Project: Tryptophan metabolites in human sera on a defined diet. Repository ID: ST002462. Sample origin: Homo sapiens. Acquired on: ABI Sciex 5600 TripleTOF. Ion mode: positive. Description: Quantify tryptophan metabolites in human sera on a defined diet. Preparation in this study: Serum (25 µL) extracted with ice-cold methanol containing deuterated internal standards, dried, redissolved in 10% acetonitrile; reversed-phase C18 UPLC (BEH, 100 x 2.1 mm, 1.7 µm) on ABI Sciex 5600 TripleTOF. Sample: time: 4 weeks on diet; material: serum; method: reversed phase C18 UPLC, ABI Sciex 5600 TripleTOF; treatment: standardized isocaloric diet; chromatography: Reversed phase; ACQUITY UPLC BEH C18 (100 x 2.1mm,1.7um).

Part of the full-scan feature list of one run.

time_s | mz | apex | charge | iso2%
637 | 227.149 | 1.4e2 | - | -
637 | 151.126 | 1.3e2 | - | -
637 | 225.137 | 1.1e2 | - | -
637 | 157.098 | 1.0e2 | - | -
637 | 167.086 | 1.0e2 | - | -
637 | 147.128 | 8.2e1 | - | -
637 | 188.075 | 8.1e1 | - | -
637 | 309.240 | 7.3e1 | - | -
639 | 355.213 | 7.4e2 | - | -
639 | 471.275 | 6.9e2 | - | -
639 | 279.189 | 6.0e2 | - | -
639 | 441.304 | 1.8e2 | - | -
639 | 153.142 | 1.6e2 | - | -
639 | 221.138 | 1.1e2 | - | -
639 | 282.309 | 6.0e1 | - | -
642 | 362.291 | 7.5e2 | - | -
642 | 461.327 | 3.4e2 | - | -
642 | 321.205 | 2.4e2 | - | -
642 | 97.962 | 2.4e2 | - | -
642 | 302.173 | 2.4e2 | - | -
642 | 284.254 | 2.1e2 | - | -
642 | 277.167 | 1.9e2 | - | -
642 | 324.156 | 1.9e2 | - | -
642 | 324.251 | 1.6e2 | - | -
642 | 251.190 | 1.3e2 | - | -
642 | 373.315 | 1.2e2 | - | -
644 | 366.306 | 5.0e2 | - | -
644 | 383.214 | 4.6e2 | - | -
644 | 369.317 | 4.1e2 | - | -
644 | 343.252 | 2.8e2 | - | -
644 | 413.265 | 2.5e2 | - | -
646 | 140.105 | 1.8e2 | - | -
646 | 93.076 | 7.1e1 | - | -
649 | 153.105 | 6.2e2 | - | -
649 | 107.094 | 5.0e2 | - | -
649 | 135.093 | 4.7e2 | - | -
649 | 143.119 | 4.1e2 | - | -
649 | 81.075 | 1.1e2 | - | -
651 | 383.248 | 5.9e2 | - | -
651 | 201.074 | 1.7e2 | - | -
653 | 172.150 | 7.3e2 | - | -
653 | 210.131 | 5.8e2 | - | -
653 | 163.090 | 1.4e2 | - | -
656 | 363.303 | 4.5e2 | - | -
656 | 267.186 | 3.2e2 | - | -
656 | 308.254 | 2.9e2 | - | -
656 | 453.262 | 1.7e2 | - | -
656 | 193.143 | 1.1e2 | - | -
656 | 271.219 | 8.4e1 | - | -
656 | 125.997 | 5.4e1 | - | -
658 | 317.182 | 2.2e2 | - | -
660 | 329.233 | 7.5e2 | - | -
660 | 415.280 | 6.6e2 | - | -
660 | 455.279 | 5.0e2 | - | -
660 | 397.268 | 4.0e2 | - | -
660 | 373.262 | 3.0e2 | - | -
660 | 237.134 | 2.9e2 | - | -
660 | 352.351 | 2.6e2 | - | -
660 | 249.137 | 2.2e2 | - | -
660 | 69.998 | 1.9e2 | - | -
660 | 208.965 | 1.8e2 | - | -
660 | 371.143 | 1.8e2 | - | -
660 | 309.168 | 1.5e2 | - | -
660 | 381.319 | 1.2e2 | - | -
660 | 56.968 | 1.0e2 | - | -
660 | 165.106 | 9.0e1 | - | -
662 | 337.198 | 1.3e2 | - | -
665 | 155.121 | 7.7e2 | - | -
665 | 342.227 | 7.0e2 | - | -
665 | 278.203 | 5.6e2 | - | -
665 | 188.147 | 5.3e2 | - | -
665 | 347.292 | 5.1e2 | - | -
665 | 355.302 | 4.2e2 | - | -
665 | 153.142 | 3.1e2 | - | -
665 | 344.281 | 2.6e2 | - | -
665 | 135.129 | 2.4e2 | - | -
665 | 404.284 | 2.0e2 | - | -
665 | 70.996 | 1.2e2 | - | -
665 | 181.141 | 1.1e2 | - | -
665 | 325.284 | 9.8e1 | - | -
665 | 163.127 | 9.5e1 | - | -
665 | 137.108 | 7.6e1 | - | -
665 | 137.072 | 6.3e1 | - | -
667 | 114.981 | 1.6e2 | - | -
667 | 183.155 | 1.2e2 | - | -
667 | 128.981 | 9.7e1 | - | -
669 | 345.262 | 7.3e2 | - | -
669 | 319.183 | 4.9e2 | - | -
669 | 237.172 | 2.9e2 | - | -
669 | 239.115 | 2.2e2 | - | -
669 | 310.234 | 2.1e2 | - | -
669 | 265.209 | 1.7e2 | - | -
669 | 321.203 | 1.3e2 | - | -
669 | 156.121 | 8.5e1 | - | -
669 | 61.011 | 8.1e1 | - | -
669 | 116.984 | 7.3e1 | - | -
672 | 261.157 | 6.4e2 | - | -
672 | 124.975 | 5.6e2 | - | -
672 | 115.974 | 5.5e2 | - | -
672 | 173.095 | 5.2e2 | - | -
672 | 185.134 | 4.1e2 | - | -
672 | 108.089 | 3.8e2 | - | -
672 | 109.110 | 3.6e2 | - | -
672 | 113.973 | 3.6e2 | - | -
672 | 223.193 | 3.2e2 | - | -
672 | 426.301 | 3.1e2 | - | -
672 | 253.169 | 2.9e2 | - | -
672 | 114.100 | 2.8e2 | - | -
672 | 427.240 | 2.7e2 | - | -
672 | 279.123 | 2.7e2 | - | -
672 | 170.133 | 2.5e2 | - | -
672 | 423.822 | 2.5e2 | - | -
672 | 353.356 | 2.3e2 | - | -
672 | 84.966 | 2.3e2 | - | -
672 | 381.231 | 2.0e2 | - | -
672 | 223.155 | 1.8e2 | - | -
672 | 123.109 | 1.8e2 | - | -
672 | 447.346 | 1.7e2 | - | -
672 | 439.283 | 1.7e2 | - | -
672 | 129.080 | 1.6e2 | - | -
672 | 127.051 | 1.6e2 | - | -
672 | 236.964 | 1.6e2 | - | -
672 | 199.116 | 1.4e2 | - | -
672 | 302.172 | 1.4e2 | - | -
672 | 156.981 | 1.3e2 | - | -
672 | 132.014 | 1.2e2 | - | -
672 | 110.969 | 8.5e1 | - | -
672 | 85.948 | 8.4e1 | - | -
672 | 191.126 | 8.4e1 | - | -
674 | 126.974 | 3.2e2 | - | -
674 | 61.043 | 3.0e2 | - | -
674 | 421.352 | 2.3e2 | - | -
674 | 301.179 | 1.5e2 | - | -
674 | 365.236 | 1.4e2 | - | -
674 | 103.964 | 9.9e1 | - | -
674 | 234.115 | 9.8e1 | - | -
674 | 419.359 | 7.5e1 | - | -
679 | 225.171 | 4.9e2 | - | -
679 | 299.172 | 3.8e2 | - | -
679 | 55.011 | 3.1e2 | - | -
679 | 251.154 | 3.1e2 | - | -
679 | 271.183 | 2.6e2 | - | -
679 | 235.157 | 2.1e2 | - | -
679 | 305.190 | 1.7e2 | - | -
679 | 179.161 | 1.6e2 | - | -
679 | 161.147 | 1.1e2 | - | -
679 | 331.247 | 9.7e1 | - | -
681 | 353.234 | 7.5e2 | - | -
681 | 186.076 | 7.2e2 | - | -
681 | 300.176 | 6.6e2 | - | -
681 | 335.162 | 5.5e2 | - | -
681 | 253.207 | 5.4e2 | - | -
681 | 118.095 | 5.3e2 | - | -
681 | 186.974 | 4.1e2 | - | -
681 | 220.134 | 3.9e2 | - | -
681 | 269.205 | 3.4e2 | - | -
681 | 118.133 | 3.3e2 | - | -
681 | 109.074 | 3.2e2 | - | -
681 | 398.257 | 3.0e2 | - | -
681 | 139.124 | 2.9e2 | - | -
681 | 115.099 | 2.4e2 | - | -
681 | 448.319 | 2.4e2 | - | -
681 | 151.124 | 2.3e2 | - | -
681 | 212.187 | 1.7e2 | - | -
681 | 370.235 | 1.5e2 | - | -
681 | 81.076 | 1.0e2 | - | -
681 | 179.124 | 1.0e2 | - | -
683 | 384.341 | 2.9e2 | - | -
685 | 214.201 | 7.7e2 | - | -
685 | 158.168 | 6.2e2 | - | -
685 | 340.212 | 4.8e2 | - | -
685 | 227.152 | 3.6e2 | - | -
685 | 167.123 | 2.8e2 | - | -
685 | 84.051 | 2.4e2 | - | -
685 | 266.202 | 2.1e2 | - | -
685 | 188.073 | 1.6e2 | - | -
685 | 129.064 | 1.6e2 | - | -
685 | 104.017 | 1.5e2 | - | -
685 | 201.076 | 1.4e2 | - | -
685 | 342.135 | 1.2e2 | - | -
685 | 197.104 | 9.1e1 | - | -
688 | 433.328 | 5.6e2 | - | -
688 | 416.261 | 5.0e2 | - | -
688 | 328.284 | 2.5e2 | - | -
688 | 367.248 | 2.5e2 | - | -
688 | 214.110 | 1.4e2 | - | -
690 | 334.271 | 2.4e2 | - | -
690 | 327.113 | 1.7e2 | - | -
690 | 464.339 | 1.3e2 | - | -
690 | 409.268 | 1.1e2 | - | -
692 | 221.176 | 5.8e2 | - | -
692 | 427.282 | 4.1e2 | - | -
692 | 325.237 | 1.9e2 | - | -
692 | 287.216 | 1.8e2 | - | -
692 | 395.375 | 1.1e2 | - | -
692 | 308.255 | 1.1e2 | - | -
692 | 379.213 | 5.8e1 | - | -
695 | 284.216 | 3.5e2 | - | -
695 | 84.965 | 2.3e2 | - | -
695 | 434.332 | 2.0e2 | - | -
